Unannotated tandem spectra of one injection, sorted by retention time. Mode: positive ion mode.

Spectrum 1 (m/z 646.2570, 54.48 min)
628.6971: 999; 627.7515: 708; 629.6535: 608; 586.7629: 143
637.3933: 111; 613.7856: 106; 588.6790: 101; 609.6826: 86
308.3177: 80; 267.2931: 77; 548.7474: 75; 614.7249: 73
460.4573: 67; 543.6302: 66; 590.5159: 65; 573.6926: 65
599.6523: 60; 406.4150: 59; 517.5886: 59; 589.6366: 58
602.8239: 57; 476.7719: 54; 513.6899: 54; 572.5532: 52
474.5729: 50; 459.5295: 49; 475.5397: 49; 364.2913: 48
610.6815: 47; 534.4567: 47

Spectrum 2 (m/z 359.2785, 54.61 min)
304.9008: 999; 332.8871: 775; 219.1183: 753

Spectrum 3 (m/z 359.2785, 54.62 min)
134.9915: 999; 247.0723: 982; 341.3004: 661; 342.2469: 332
303.3257: 198; 89.1140: 183; 191.1945: 129; 233.1588: 102
301.3123: 98; 229.2234: 97; 299.2641: 93; 315.2824: 91
275.2841: 90; 323.2755: 80; 219.1700: 80; 189.1812: 75
343.1371: 74; 149.1622: 62; 253.1343: 62; 194.1495: 62
317.3629: 62; 330.3717: 42; 261.1881: 41; 313.1320: 41
288.1324: 39; 263.2141: 39; 147.1222: 38; 187.1696: 37
331.3670: 37; 133.1132: 36; 327.3440: 35; 201.1966: 33
240.9637: 33; 205.1387: 31; 231.2278: 30; 113.1044: 30

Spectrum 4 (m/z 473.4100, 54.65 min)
361.2858: 999; 342.4102: 713; 360.3377: 622; 132.0710: 345
134.9762: 268; 248.1101: 200; 359.4294: 186; 417.3037: 181
249.1729: 154; 455.4564: 145; 247.0878: 136; 137.0014: 118
135.9896: 106; 456.2767: 76; 454.4466: 40; 202.1901: 31
416.6640: 28; 415.3702: 26; 356.4016: 23; 113.1090: 22
89.0643: 21

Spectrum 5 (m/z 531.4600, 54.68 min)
513.5504: 999; 345.2556: 653; 291.2476: 241; 273.3062: 191
473.5082: 126; 512.8015: 84; 499.7256: 76; 472.5630: 73
495.5945: 71; 471.6851: 67; 475.5312: 65; 514.4904: 64
167.1685: 50; 419.4226: 48; 264.3008: 48; 363.3959: 39
443.4185: 36; 111.1285: 32; 321.3083: 31; 486.5675: 29
485.7063: 29; 503.7405: 28; 489.5399: 28; 474.8318: 26
349.4258: 26; 522.5646: 25; 455.4404: 25; 123.1023: 24
344.3903: 24; 399.3050: 24; 307.3079: 23; 301.3594: 22
125.0927: 22; 235.2115: 21; 323.3316: 21; 391.4310: 21

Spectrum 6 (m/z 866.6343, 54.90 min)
681.7502: 999; 307.2800: 559; 808.7128: 333; 309.3729: 294
848.7617: 262; 781.7650: 240; 735.8096: 212; 305.3546: 199
849.8077: 176; 683.6230: 133; 303.2857: 119; 725.7820: 118
807.5923: 116; 734.7638: 95; 611.6995: 82; 806.8798: 78
779.8478: 71; 834.7662: 64; 745.6970: 64; 684.5208: 60
680.6420: 52; 627.7660: 52; 831.8580: 46; 243.2802: 45
524.5454: 43; 483.4766: 43; 625.7490: 42; 792.5833: 41
610.5968: 39; 506.5927: 38; 621.6726: 38; 822.9731: 37
768.7645: 36; 830.8623: 34; 832.8016: 34; 596.6558: 33

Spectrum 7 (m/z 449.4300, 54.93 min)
431.5049: 999; 365.4088: 290; 309.3571: 274; 267.2688: 255
281.2838: 249; 323.3629: 246; 295.3502: 240; 351.4135: 200
337.3631: 194; 253.2568: 186; 393.4509: 177; 239.2539: 174
379.4518: 172; 225.2217: 152; 211.2105: 146; 291.3294: 125
197.2193: 105; 413.4969: 90; 207.2326: 86; 183.1790: 86
151.1077: 73; 169.1669: 73; 141.1456: 70; 221.2403: 65
290.2234: 63; 179.2090: 62; 193.1945: 61; 235.2644: 61
263.3088: 59; 123.1380: 58; 137.1372: 57; 347.4089: 56
165.1779: 55; 249.2875: 53; 333.3626: 51; 305.3789: 50

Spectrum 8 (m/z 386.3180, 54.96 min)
300.3540: 999; 368.3743: 239; 315.3361: 200; 367.4529: 111
282.3142: 104; 369.3304: 96; 316.3953: 66; 342.3990: 59

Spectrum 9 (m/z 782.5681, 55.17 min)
184.0836: 999; 722.6262: 160; 723.6083: 101; 598.6533: 31

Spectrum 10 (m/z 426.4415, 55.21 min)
409.3782: 999; 408.4419: 785; 259.1409: 340; 320.3508: 60
352.3844: 57; 366.3405: 56; 367.2451: 55; 398.4852: 50
391.3685: 50; 155.1751: 50; 384.4118: 50; 333.4112: 49
272.2627: 47; 368.4432: 46; 342.3798: 45; 270.3226: 39
324.3953: 38; 297.1143: 37; 156.0758: 35; 157.9174: 33
338.3679: 30; 102.1079: 28; 381.4135: 28; 417.4980: 26
202.9300: 26; 351.4125: 26; 216.1953: 24; 128.0228: 24
371.3803: 24; 241.2512: 22; 111.0835: 22; 326.3632: 21
365.3968: 21; 373.4123: 21; 184.1527: 21; 328.3934: 21

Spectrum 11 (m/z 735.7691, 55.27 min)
184.0725: 999; 369.3905: 607; 368.3875: 581; 185.0763: 247
186.0768: 247; 387.2862: 55; 187.0807: 52; 124.9989: 22

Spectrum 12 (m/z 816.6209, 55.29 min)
631.6891: 999; 675.6470: 866; 184.0647: 158; 630.6949: 104
798.8033: 100; 757.6539: 97; 629.6395: 55; 799.8369: 48
758.7936: 35; 255.2573: 28; 632.6421: 27; 718.7180: 22
307.3765: 22

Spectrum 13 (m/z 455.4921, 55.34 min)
395.4816: 999; 437.4923: 482; 420.4767: 473; 399.3723: 134
218.1467: 93; 385.4681: 73; 397.4218: 65; 203.1993: 58
412.4992: 57; 201.1620: 47; 343.2808: 27; 439.3779: 27
400.4022: 27; 123.0847: 27; 423.3587: 25; 191.2382: 25
410.9138: 25; 287.3565: 23; 187.2041: 23; 298.3586: 21
245.2235: 20; 171.1400: 20; 408.9357: 20

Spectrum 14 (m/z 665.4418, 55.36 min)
184.0725: 999; 497.2696: 216; 309.2772: 195; 185.0758: 170
553.3480: 169; 496.2690: 129; 553.2778: 126; 371.0490: 95
648.5521: 81; 109.1004: 73; 396.2704: 64; 106.8951: 61
310.2812: 59; 171.1368: 57; 352.3918: 55; 477.8549: 54
476.7973: 53; 167.0529: 52; 646.7310: 51; 235.2765: 49
236.1527: 48; 605.5412: 46; 360.2067: 45; 356.3731: 44
534.7332: 43; 135.9720: 42; 462.8046: 42; 184.7744: 39
139.8209: 36

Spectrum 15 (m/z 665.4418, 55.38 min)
609.4607: 999; 647.6127: 720; 648.6699: 349; 608.7268: 345
607.9719: 258; 630.6314: 242; 646.6137: 205; 184.0667: 161
553.3590: 119; 633.6248: 104; 605.7501: 101; 591.6649: 89
629.8452: 67; 552.3665: 60; 577.6876: 58; 656.7369: 55
606.8806: 55; 619.8099: 55; 371.0152: 53; 309.3390: 50
650.5433: 47; 604.7810: 44; 581.5222: 42; 533.5455: 41
649.6037: 41; 551.5941: 38; 590.6227: 37; 392.4345: 33
515.5901: 33; 491.5059: 31; 445.4986: 29; 654.6668: 27
644.8564: 26; 324.2447: 25; 521.4432: 23; 284.2328: 23

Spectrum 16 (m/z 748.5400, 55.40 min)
390.2948: 999; 184.0258: 719; 359.2727: 250; 730.6384: 221
184.9710: 177; 388.3008: 110; 186.0264: 61; 391.1354: 52
361.3653: 34; 624.6393: 28; 364.3012: 20

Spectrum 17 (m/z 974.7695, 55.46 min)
495.2636: 999; 439.2015: 970; 383.1392: 266; 309.2775: 185
281.2462: 163; 551.3268: 151; 310.2812: 132; 368.3875: 100
184.0724: 98; 282.2495: 98; 124.1133: 31; 275.2339: 31
815.9376: 30; 840.7054: 30; 364.1172: 29; 146.8357: 29
333.2433: 28; 414.7789: 27; 647.6593: 27; 94.1181: 26
325.2962: 26; 429.0894: 25; 312.7557: 25; 260.7294: 23

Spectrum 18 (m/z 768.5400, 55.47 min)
627.5236: 999; 184.0728: 342; 585.4835: 304; 146.9814: 271
709.4754: 222; 768.5487: 153; 340.2921: 143; 563.5018: 127
626.5199: 122; 339.2887: 103; 341.2946: 81; 625.5182: 73
185.0763: 34; 95.0855: 29; 203.1789: 26

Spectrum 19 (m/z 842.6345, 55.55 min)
184.0726: 999; 311.2932: 891; 281.2462: 412; 307.2619: 304
659.4987: 222; 207.0521: 117; 146.9811: 101; 227.1999: 92
277.2155: 76; 255.2308: 61; 283.2625: 61; 657.5674: 59
237.0622: 58; 701.5468: 55; 637.5162: 50; 233.1877: 48
246.0879: 47; 218.0585: 37; 95.0850: 36; 133.0860: 34
109.1014: 25; 121.0639: 22; 228.2026: 21; 368.3845: 20

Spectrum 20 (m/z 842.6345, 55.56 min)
657.6970: 999; 701.6356: 390; 783.6011: 327; 311.2929: 318
656.6805: 193; 307.2620: 134; 655.7758: 111; 784.8152: 79
824.9523: 79; 281.3241: 78; 283.3304: 46; 659.6376: 44
810.8394: 43; 782.8511: 43; 184.0886: 43; 825.6565: 38
744.7782: 34; 227.2285: 30; 587.6128: 25; 576.6284: 24
504.5845: 24; 635.4046: 21; 312.3393: 20

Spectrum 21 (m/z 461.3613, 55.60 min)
289.0854: 999; 303.1487: 717; 141.0997: 505; 443.5269: 437
307.1974: 401; 155.0728: 389; 321.2021: 332; 99.0735: 185
85.0996: 146; 405.3854: 104; 343.3995: 88; 148.9773: 80
403.4169: 45; 113.0526: 45; 444.4205: 41; 301.7801: 36
401.3715: 30; 429.4430: 29; 167.1223: 27; 415.4203: 26
83.0567: 25; 363.1914: 25; 391.3753: 24; 349.3192: 23
123.0706: 23; 342.3859: 23; 425.4025: 21; 373.4515: 21

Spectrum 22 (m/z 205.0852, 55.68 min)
149.1510: 999; 187.1455: 245; 164.0807: 196; 163.1756: 131
177.1112: 116; 145.1104: 47

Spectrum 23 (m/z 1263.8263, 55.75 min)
972.7999: 999; 971.7998: 744; 1246.1462: 607; 1007.6764: 475
1182.4662: 360; 971.0032: 339; 1248.6749: 250; 915.9835: 245
923.6243: 221; 793.9089: 213; 614.7417: 190; 1204.1510: 187
631.8599: 185; 833.7482: 174; 1022.1508: 156; 1151.1068: 153
540.2159: 138; 651.6830: 132; 955.9969: 125; 529.3558: 120
563.8571: 109; 936.8044: 97; 1134.0917: 97; 794.5254: 97
737.9647: 95; 312.0305: 94; 1164.3904: 84; 969.8215: 76
1233.9022: 71; 1106.6326: 64; 533.5967: 61; 898.7880: 55
643.4362: 52; 626.6315: 50; 906.0874: 45; 1045.8406: 39

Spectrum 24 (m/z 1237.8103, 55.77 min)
1220.1543: 999; 1097.7968: 585; 1178.0353: 563; 930.9944: 545
836.9008: 533; 1221.4149: 525; 1159.0060: 510; 960.0237: 485
779.9728: 416; 946.9001: 410; 1056.0372: 408; 980.6909: 407
1166.0107: 354; 991.5337: 312; 929.9255: 289; 758.6976: 276
557.4532: 263; 630.8463: 262; 1099.7073: 252; 1067.5046: 250
1163.9731: 248; 368.3896: 247; 541.5198: 244; 615.9174: 239
1064.4427: 235; 461.2911: 221; 586.8926: 217; 1223.0297: 192
907.5165: 190; 606.4252: 185; 642.6790: 185; 670.0310: 175
776.6509: 166; 781.5614: 162; 832.0963: 161; 1206.1218: 158

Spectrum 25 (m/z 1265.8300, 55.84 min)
309.3363: 999; 310.2631: 454; 1249.1594: 227; 353.3721: 165
923.6770: 118; 1220.0056: 103; 890.1440: 102; 702.4230: 101
920.0779: 97; 785.7390: 95; 1248.0551: 93; 1117.4904: 89
683.6415: 87; 633.6396: 81; 622.5499: 76; 508.6075: 75
664.3961: 67; 1134.4012: 65; 983.1556: 63; 1231.6700: 60
640.6477: 59; 1127.0138: 58; 974.0828: 56; 467.2794: 56
628.7186: 56; 402.4350: 55; 790.7809: 52; 761.5829: 45
1259.9136: 44; 312.3393: 42; 1191.1146: 41; 417.1656: 41
1205.1398: 38; 489.4149: 36; 780.4888: 35; 1197.5072: 34

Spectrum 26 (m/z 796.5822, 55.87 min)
184.0485: 999; 737.6315: 722; 655.6771: 103; 184.8608: 51
613.6436: 44; 736.6263: 33; 577.7031: 29; 778.6742: 27
653.6681: 25; 738.5457: 22

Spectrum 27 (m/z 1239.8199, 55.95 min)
1222.2180: 999; 1221.3805: 686; 1207.6702: 534; 830.5322: 365
639.3731: 365; 1180.2081: 340; 987.7145: 312; 948.9365: 283
1215.1660: 278; 1182.9146: 269; 940.7916: 249; 552.8665: 236
777.7942: 229; 1144.2583: 218; 985.8760: 217; 905.6348: 211
937.6479: 206; 1053.9877: 196; 502.6640: 192; 888.6763: 192
331.2722: 171; 482.1635: 171; 957.9170: 164; 1013.8953: 159
1211.9083: 156; 616.4113: 151; 829.5708: 142; 538.3840: 138
628.4028: 134; 667.4842: 127; 565.6049: 120; 908.4388: 117
1152.3240: 113; 791.8817: 113; 766.8564: 112; 998.6580: 104

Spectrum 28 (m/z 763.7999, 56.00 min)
382.4029: 999; 184.0725: 947; 185.0760: 145; 186.0766: 77
164.0075: 41; 578.5186: 36; 120.9658: 25; 623.4922: 24
387.2897: 23; 388.2907: 23

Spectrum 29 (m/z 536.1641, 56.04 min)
299.0611: 999; 281.0506: 617; 149.0445: 511; 415.0356: 507
344.9756: 220; 359.0279: 174; 167.0551: 155; 223.0630: 106
221.0837: 105; 341.0172: 92; 239.0942: 69; 326.9649: 50
225.0423: 38; 503.1062: 34; 147.0654: 28; 355.0692: 26

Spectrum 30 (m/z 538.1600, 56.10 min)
417.0336: 999; 301.0580: 945; 299.0607: 814; 149.0444: 615
283.0475: 559; 281.0503: 478; 300.0613: 364; 505.1038: 250
282.0508: 219; 361.0248: 212; 167.0549: 178; 151.0411: 149
346.9734: 144; 416.0355: 144; 415.0348: 127; 223.0642: 115
221.0835: 101; 343.0143: 85; 359.0276: 74; 150.0433: 71
239.0939: 67; 360.0283: 67; 225.0580: 62; 433.4139: 62
344.9750: 61; 241.0908: 45; 169.0514: 43; 345.9749: 39
224.0631: 38; 341.0168: 36; 147.0654: 35; 342.0180: 33
328.9628: 32; 222.0845: 31; 297.0809: 26; 168.0538: 25

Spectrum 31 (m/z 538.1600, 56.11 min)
521.1642: 999; 505.2133: 339; 283.0656: 101; 281.0815: 75
282.0877: 43; 521.9018: 33; 504.2608: 24

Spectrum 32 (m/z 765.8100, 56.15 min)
184.0726: 999; 624.5048: 197; 383.4066: 157; 164.0076: 133
602.5196: 126; 120.9658: 123; 667.4662: 109; 382.4032: 76
384.4095: 76; 185.0753: 45; 95.0850: 45; 158.0148: 34
234.1716: 32; 564.7581: 29; 124.9983: 29; 671.9854: 28
149.1316: 27; 356.9626: 27; 617.4760: 26; 681.5580: 25
731.3200: 25; 534.9241: 24; 139.1106: 24; 108.0223: 23

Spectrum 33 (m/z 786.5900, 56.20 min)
184.0430: 999; 185.0319: 249; 743.5022: 104; 186.0871: 59
727.5708: 27

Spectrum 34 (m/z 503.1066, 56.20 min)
149.0443: 999; 299.0608: 871; 281.0502: 518; 415.0352: 481
344.9750: 472; 167.0549: 306; 359.0274: 223; 221.0834: 198
341.0168: 121; 239.0939: 119; 326.9640: 101; 147.0650: 51
225.0414: 22; 399.0033: 22

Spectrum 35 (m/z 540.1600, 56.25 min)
301.0580: 999; 419.0317: 647; 283.0474: 563; 149.0444: 551
151.0411: 426; 303.0555: 400; 302.0587: 321; 300.0612: 271
299.0604: 253; 285.0450: 220; 417.0332: 214; 346.9732: 191
284.0479: 180; 418.0338: 170; 167.0551: 167; 282.0508: 157
348.9706: 153; 281.0505: 142; 150.0433: 134; 361.0251: 129
363.0226: 127; 169.0514: 109; 225.0592: 104; 347.9733: 104
223.0782: 96; 362.0261: 70; 343.0151: 69; 345.0110: 65
507.1013: 64; 221.0832: 62; 522.5582: 56; 241.0902: 46
330.9605: 46; 344.0136: 39; 328.9614: 36; 168.0549: 34

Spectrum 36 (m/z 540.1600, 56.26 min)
523.1934: 999; 507.1760: 337; 283.0520: 94; 522.0198: 67
285.0603: 45; 284.0451: 37; 506.1634: 30; 282.0571: 23

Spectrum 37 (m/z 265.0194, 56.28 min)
133.1660: 999; 132.1060: 887; 205.2426: 339; 223.1504: 278
219.2488: 239; 191.2055: 224; 151.1714: 140; 222.2711: 137
149.1831: 134; 177.2229: 124; 81.0905: 121; 153.1720: 69
236.1559: 67; 149.8122: 48; 123.1529: 45; 263.3126: 45
209.1765: 39; 233.2455: 38; 121.9254: 35; 166.0674: 32
139.1055: 27; 181.0886: 27; 199.7843: 24

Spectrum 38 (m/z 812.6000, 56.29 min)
183.9967: 999; 627.5750: 302; 184.9875: 284; 753.6056: 158
725.6262: 133; 605.6069: 118; 207.9531: 92; 185.9581: 86
714.7719: 71; 794.7858: 39; 752.8824: 22

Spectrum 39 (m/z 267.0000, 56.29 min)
224.9773: 999; 98.0963: 523; 95.0853: 451; 109.1014: 413
250.9839: 403; 106.8926: 392; 207.1838: 362; 92.9486: 287
256.0962: 270; 175.0131: 266

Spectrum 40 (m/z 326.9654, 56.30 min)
326.9642: 999; 311.9399: 21; 98.9840: 18; 233.0357: 16
215.0695: 14; 153.0692: 9; 251.0463: 9; 229.1005: 6

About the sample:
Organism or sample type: Homo sapiens
MS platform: LTQ Orbitrap Velos
Sample: treatment: icMERS-CoV infection; material: primary lung fibroblasts; method: lipidomics LC-MS/MS, HSST3 column, positive mode; time: 0 h
Data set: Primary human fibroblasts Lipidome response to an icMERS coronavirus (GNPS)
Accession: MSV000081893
